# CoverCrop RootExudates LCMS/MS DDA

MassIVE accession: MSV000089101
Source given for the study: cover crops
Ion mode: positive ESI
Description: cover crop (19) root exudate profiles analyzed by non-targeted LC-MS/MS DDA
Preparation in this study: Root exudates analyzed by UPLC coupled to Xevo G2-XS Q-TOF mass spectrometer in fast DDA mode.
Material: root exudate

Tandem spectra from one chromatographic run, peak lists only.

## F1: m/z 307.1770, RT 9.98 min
69.070/298
80.058/298
81.072/283
98.984/269
112.987/313
119.046/269
125.991/283
133.100/283
139.947/269
140.906/1000
159.103/358
163.145/343
165.091/388
166.124/269
172.077/298
179.080/283
184.880/269
187.055/776
187.096/537
207.887/269
210.133/269
220.114/298
223.123/806
229.198/269
238.124/269
248.065/373
250.970/328
251.162/298
251.173/612
256.146/418
266.252/896
270.215/269
288.239/373
289.192/269
290.216/328
292.122/298

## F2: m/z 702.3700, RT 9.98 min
98.920/47
103.054/33
145.129/30
227.139/23
355.080/42
357.206/27
369.677/26
371.154/19
371.164/57
371.183/20
387.139/39
403.099/24
475.149/33
482.231/19
503.221/38
505.777/26
527.799/40
528.198/24
529.298/68
533.054/26
535.858/23
616.524/23
635.118/19
644.333/19
662.024/19
662.358/25
662.397/30
693.470/52
702.379/1000

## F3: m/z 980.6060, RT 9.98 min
89.062/23
105.072/65
133.082/18
211.117/24
235.138/28
267.145/27
280.941/24
309.195/24
313.195/24
315.184/19
330.187/25
353.207/34
373.217/54
385.226/22
419.262/36
441.262/22
482.257/24
526.781/23
527.304/20
591.028/24
595.803/18
614.147/20
623.989/33
659.718/19
751.242/19
890.879/40
905.271/19
919.586/20
932.154/19
950.937/20
963.536/44
963.573/173
964.544/23
964.585/109
964.608/32
980.601/1000

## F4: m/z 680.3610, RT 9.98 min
134.139/17
156.083/37
205.193/17
251.135/18
263.891/18
264.195/29
267.099/25
340.175/18
343.832/16
353.268/17
363.178/36
367.197/26
371.170/19
381.247/20
389.878/21
410.192/23
456.895/21
463.257/24
476.283/16
519.215/18
521.071/16
529.075/28
583.566/20
598.987/20
605.985/19
608.357/16
608.433/23
639.326/16
640.934/18
645.259/18
680.370/1000

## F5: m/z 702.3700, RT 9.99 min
121.072/71
295.233/109
355.129/97
361.158/64
371.174/129
376.187/58
471.685/61
477.223/81
555.422/71
563.302/64
588.396/116
620.302/90
620.960/90
621.423/90
622.108/90
639.452/106
662.392/71
662.973/113
691.428/77
702.370/1000

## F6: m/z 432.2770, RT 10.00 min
168.143/40
171.102/44
183.120/44
222.192/108
223.141/40
227.043/49
232.132/117
238.118/53
265.154/55
291.157/49
303.198/40
305.236/91
305.255/60
313.306/57
321.234/49
350.052/40
351.163/53
351.184/44
351.202/99
369.273/42
374.274/1000
374.425/40
375.257/96
375.274/204
391.227/60
392.134/53
397.221/53
404.230/42
412.356/55
414.272/40
415.387/44
432.277/84

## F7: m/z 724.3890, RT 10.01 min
87.045/13
89.065/26
91.056/9
262.133/12
328.114/10
409.182/25
452.951/10
453.756/13
457.250/9
489.263/10
497.123/16
514.103/10
529.267/10
546.746/11
548.788/12
549.302/10
553.780/12
578.790/9
581.098/13
586.233/10
600.289/10
614.319/10
620.802/15
636.855/9
641.625/34
644.022/12
682.374/13
685.400/23
715.496/9
724.398/1000

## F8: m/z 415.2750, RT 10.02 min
89.056/277
109.097/292
121.102/308
134.100/400
169.095/308
176.903/323
182.088/431
183.137/277
221.071/431
222.178/277
259.094/277
261.048/277
274.072/277
291.211/323
292.805/323
293.185/1000
311.837/308
318.272/277
333.119/308
333.148/415
334.176/308
351.207/384
358.237/277
374.157/615
375.171/323
375.196/892
375.212/596
382.087/338
393.079/338

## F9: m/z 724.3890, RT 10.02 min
89.057/476
133.081/362
177.115/1000
247.006/419
265.101/381
287.169/419
290.754/400
315.182/991
391.804/381
396.332/381
460.262/457
480.560/362
549.787/343
568.999/362
570.294/457
584.295/381
597.249/457
623.311/362
633.034/895
637.342/629
637.854/343
642.960/857
647.010/724
655.390/343
684.968/496
702.366/343
711.593/381

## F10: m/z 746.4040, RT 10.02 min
139.072/9
146.091/12
243.028/8
321.183/10
418.292/16
480.356/11
487.292/8
501.189/12
541.032/12
541.159/9
563.553/9
571.815/8
584.023/16
622.052/10
629.295/8
630.489/9
655.325/19
664.953/16
688.346/11
729.501/9
729.551/8
746.412/1000

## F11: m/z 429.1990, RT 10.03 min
125.099/245
135.121/194
138.073/1000
203.064/184
218.105/184
224.100/194
236.940/265
238.117/184
239.124/418
274.175/265
277.204/337
330.246/184
369.313/204
371.140/221
371.155/597
371.175/204
372.153/194
385.248/214
385.309/306
387.192/306
388.195/480
405.195/214
412.222/265
429.202/256

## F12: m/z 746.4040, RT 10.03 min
274.029/319
287.872/290
317.084/290
337.216/348
493.251/319
496.798/261
504.718/261
538.922/261
544.042/1000
548.225/319
574.041/406
577.162/333
578.087/377
629.216/261
629.665/319
644.561/290
664.302/304
664.931/420
677.690/290
686.379/261
694.380/333
705.292/348
705.369/478
705.957/377
728.414/725

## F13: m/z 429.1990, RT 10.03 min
105.067/105
122.076/169
138.071/116
233.124/116
245.081/110
257.157/122
263.173/215
265.071/122
279.163/139
284.183/169
290.239/116
297.061/169
306.227/105
311.286/395
313.101/116
330.254/116
347.090/105
348.046/110
370.182/128
371.163/1000
373.189/290
384.200/145
388.138/105
388.153/251
388.257/116
389.211/250
398.381/128
411.199/116
411.220/157

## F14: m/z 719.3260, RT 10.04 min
133.087/40
173.196/53
222.107/42
241.166/62
294.128/40
305.146/73
316.192/146
371.160/153
371.175/51
372.170/108
374.153/73
378.293/40
410.994/55
414.200/42
423.101/44
429.109/42
431.014/55
445.081/42
481.197/77
498.169/55
511.198/44
523.307/44
551.298/146
561.336/51
577.540/40
619.385/49
629.485/46
637.373/88
645.188/44
659.356/40
679.336/44
684.051/40
697.338/84
702.118/57
711.963/60
719.337/1000

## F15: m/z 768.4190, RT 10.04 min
114.091/62
177.116/45
219.124/60
294.946/52
321.198/78
333.188/47
347.149/142
407.173/45
441.698/57
455.723/62
533.776/45
550.049/45
553.062/52
597.248/50
615.322/93
624.974/45
687.343/85
691.581/45
711.032/65
728.347/57
751.668/78
768.424/1000

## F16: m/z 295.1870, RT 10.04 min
69.069/461
73.027/371
77.008/281
79.057/798
91.054/225
93.073/472
97.099/236
99.047/540
100.047/315
101.068/236
113.059/247
113.069/551
115.081/225
119.086/236
120.095/236
121.064/225
121.101/225
133.103/247
139.072/259
149.033/416
152.070/326
154.999/236
159.122/281
163.149/281
164.148/270
169.088/236
182.107/1000
199.040/506
224.154/910
240.148/315
255.087/259
260.101/315
267.091/259
267.105/506
267.236/494
270.865/281

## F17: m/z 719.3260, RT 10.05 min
104.076/70
105.069/85
191.106/56
322.864/152
346.267/53
371.158/500
387.148/67
446.141/61
514.672/61
575.137/53
576.569/56
577.372/73
583.337/129
594.159/94
633.841/91
638.393/56
638.457/96
643.338/76
646.669/70
671.364/53
679.224/61
679.391/61
680.006/70
680.291/56
719.328/1000

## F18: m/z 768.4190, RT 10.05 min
184.071/45
254.050/55
403.058/55
426.038/43
429.108/41
468.197/41
487.092/45
541.215/93
549.632/45
568.337/57
618.954/45
633.290/52
651.330/48
658.039/55
661.333/55
686.397/41
686.933/41
720.348/43
723.059/75
723.210/100
747.732/166
768.424/1000

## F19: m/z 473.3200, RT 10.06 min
111.118/386
136.093/947
151.151/316
161.096/456
182.062/316
201.130/544
207.118/509
210.151/316
242.091/316
262.931/351
287.155/333
314.292/439
319.217/333
330.153/368
335.079/439
337.194/351
347.162/649
350.167/386
351.138/947
351.175/1000
367.185/403
391.199/912
391.216/421
392.185/982
410.224/368
415.102/316
423.741/386
433.264/333
465.259/333

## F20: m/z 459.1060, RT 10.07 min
133.076/1000
150.090/649
216.140/919
218.086/595
255.095/567
266.120/919
313.135/649
315.161/595
317.288/919
360.197/784
379.994/892
386.175/811
391.955/567
414.231/892
415.246/514

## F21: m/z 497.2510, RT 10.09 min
89.056/280
157.925/194
175.030/323
223.970/258
299.114/688
299.144/226
305.103/194
325.210/366
329.126/247
336.275/258
341.922/226
357.759/280
358.227/323
366.141/194
371.162/194
371.177/1000
372.152/828
376.200/194
381.274/226
409.312/194
420.044/194
421.171/215
425.455/237
447.336/194
456.137/194
457.153/204
457.342/237

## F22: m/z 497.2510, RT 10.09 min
57.072/132
115.956/184
133.089/221
185.127/213
200.037/441
222.969/147
249.112/147
258.912/184
299.143/132
350.043/154
371.170/1000
372.162/184
377.187/294
377.213/243
383.153/191
397.205/177
450.311/147
462.272/140
480.234/154
480.417/147

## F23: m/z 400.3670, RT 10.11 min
85.103/407
98.960/191
166.011/191
173.019/127
233.081/216
234.152/127
249.107/134
255.029/127
264.184/115
277.113/115
302.161/191
305.143/140
318.321/1000
319.205/127
319.309/184
319.325/153
322.292/121
326.133/134
359.068/121
360.189/127
383.235/197

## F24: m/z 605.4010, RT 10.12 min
128.958/373
171.125/865
211.132/322
243.183/339
246.988/305
249.145/305
278.116/322
279.148/322
306.165/339
344.910/305
433.000/1000
444.917/356
448.031/305
464.419/407
488.372/390
513.288/424
519.204/373
543.357/339
547.049/305
559.194/407

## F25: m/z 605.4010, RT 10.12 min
250.143/450
263.165/450
273.202/1000
277.985/450
292.248/450
305.179/675
316.071/550
403.103/875
474.156/600
504.390/675
519.245/500
526.231/450
541.976/500
559.244/575
565.243/700
569.131/575
588.258/525

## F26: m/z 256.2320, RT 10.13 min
81.069/59
83.087/46
88.076/55
88.081/48
93.074/39
96.090/46
102.091/61
109.102/44
110.107/103
116.107/100
117.067/94
120.091/81
127.003/55
129.067/52
130.065/46
132.063/44
132.094/103
133.101/109
141.021/52
147.085/63
147.121/52
153.154/44
159.013/50
172.172/1000
172.220/44
173.173/100
175.005/44
182.120/52
186.136/57
200.205/81
212.111/44
213.062/44
227.089/164
228.145/50
229.099/44
240.148/46

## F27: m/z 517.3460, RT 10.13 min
124.115/338
126.979/1000
132.101/257
142.120/311
149.026/500
200.061/257
252.149/257
265.102/257
273.923/243
279.142/365
285.198/378
291.206/270
300.069/243
302.008/257
305.170/270
315.292/270
317.096/243
319.240/635
323.196/392
337.013/284
346.269/297
371.151/500
413.289/257
435.154/392
436.134/392
445.189/257
481.375/243

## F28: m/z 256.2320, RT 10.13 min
57.068/157
69.073/111
74.095/122
79.054/116
88.074/338
88.080/151
102.087/111
103.050/111
103.060/134
105.072/146
116.056/116
117.061/157
118.076/134
129.071/111
130.126/134
131.080/268
133.096/116
134.103/157
135.119/111
137.103/128
138.092/268
144.084/227
158.096/105
158.103/157
158.151/128
171.120/186
172.163/646
172.175/1000
172.182/326
173.175/116
175.013/111
186.125/163
200.103/140
211.834/116
214.208/151
242.080/146

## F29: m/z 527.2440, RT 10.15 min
156.173/465
161.126/310
233.055/328
254.243/310
300.204/345
313.095/328
318.250/328
365.144/672
371.167/552
391.036/465
392.142/534
398.262/310
436.090/310
439.238/310
445.138/328
453.335/345
477.669/310
487.231/328
492.820/345
495.312/1000
510.318/345

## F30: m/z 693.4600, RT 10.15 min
227.196/562
376.961/875
395.258/656
453.737/562
465.214/625
548.073/656
653.883/562
654.083/1000
658.377/625
673.318/625

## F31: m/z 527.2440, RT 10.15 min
52.073/367
134.015/408
139.922/429
147.109/674
191.186/408
210.088/367
236.932/367
256.261/367
289.224/449
327.204/367
367.943/449
371.156/1000
412.015/510
413.197/429
461.232/367
471.222/367
487.302/408

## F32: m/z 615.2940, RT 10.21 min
139.039/514
210.177/514
256.097/714
285.051/657
325.679/514
331.186/1000
333.177/800
337.233/514
337.252/886
435.174/514
444.245/572
460.286/743
472.766/514
530.805/600
558.004/629
570.650/543
574.237/657
578.351/514

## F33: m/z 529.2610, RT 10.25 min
154.996/54
163.113/54
191.178/60
231.126/60
248.213/69
259.086/52
271.208/60
314.971/57
327.256/52
365.149/1000
366.142/52
366.155/109
372.664/52
386.324/57
405.983/52
406.172/109
437.044/106
440.295/100
442.247/57
455.667/80
469.245/54
475.309/54
483.300/80
489.221/52
493.310/54
494.313/135

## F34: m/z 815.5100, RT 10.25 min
164.016/51
164.928/63
260.240/48
371.161/58
452.225/44
479.144/58
487.087/48
571.752/70
623.570/48
629.352/75
639.471/87
706.976/44
715.306/44
732.916/44
733.294/46
734.305/44
775.092/51
799.537/44
815.512/1000

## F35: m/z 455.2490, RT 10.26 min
132.097/400
146.108/1000
163.098/820
189.089/540
200.187/420
222.034/660
245.124/400
267.043/360
273.159/560
294.066/920
329.256/400
339.192/440
339.327/380
343.137/660
363.174/380
372.182/620
373.082/680
373.158/520
373.183/860
382.124/400
388.105/420
409.258/740
411.144/360
414.259/460
438.359/400

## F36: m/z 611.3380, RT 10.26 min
99.988/235
173.081/329
177.118/340
292.192/211
347.035/258
357.190/211
371.162/586
386.367/329
418.162/458
441.327/469
442.394/211
469.216/235
478.295/211
525.055/235
565.194/211
571.022/270
575.881/305
593.348/352
597.306/481
611.342/1000

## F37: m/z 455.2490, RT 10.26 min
135.114/380
144.933/380
166.999/1000
217.157/360
233.133/400
255.195/640
256.257/400
277.197/360
371.161/500
372.173/440
373.157/760
374.159/360
403.950/380
414.179/440
425.355/380
438.144/360

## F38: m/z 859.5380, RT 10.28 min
387.151/86
463.101/19
489.072/18
551.318/18
559.918/16
567.431/20
639.956/17
674.584/47
690.437/21
761.610/25
791.973/30
841.453/25
859.539/1000

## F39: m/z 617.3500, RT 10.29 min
133.090/73
162.075/67
165.090/91
247.196/58
247.212/118
271.158/73
284.259/112
291.244/58
319.220/130
358.922/73
372.145/58
387.135/88
388.269/85
433.213/61
453.993/55
495.113/73
495.771/61
530.989/61
536.934/73
537.016/61
537.031/58
560.247/55
599.402/61
617.357/1000

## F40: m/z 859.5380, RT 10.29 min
365.139/17
371.120/22
487.069/16
610.933/22
626.926/14
691.410/15
694.656/16
744.080/20
765.685/16
773.103/16
779.000/24
803.423/16
818.252/16
819.278/20
822.841/24
843.296/18
859.537/1000
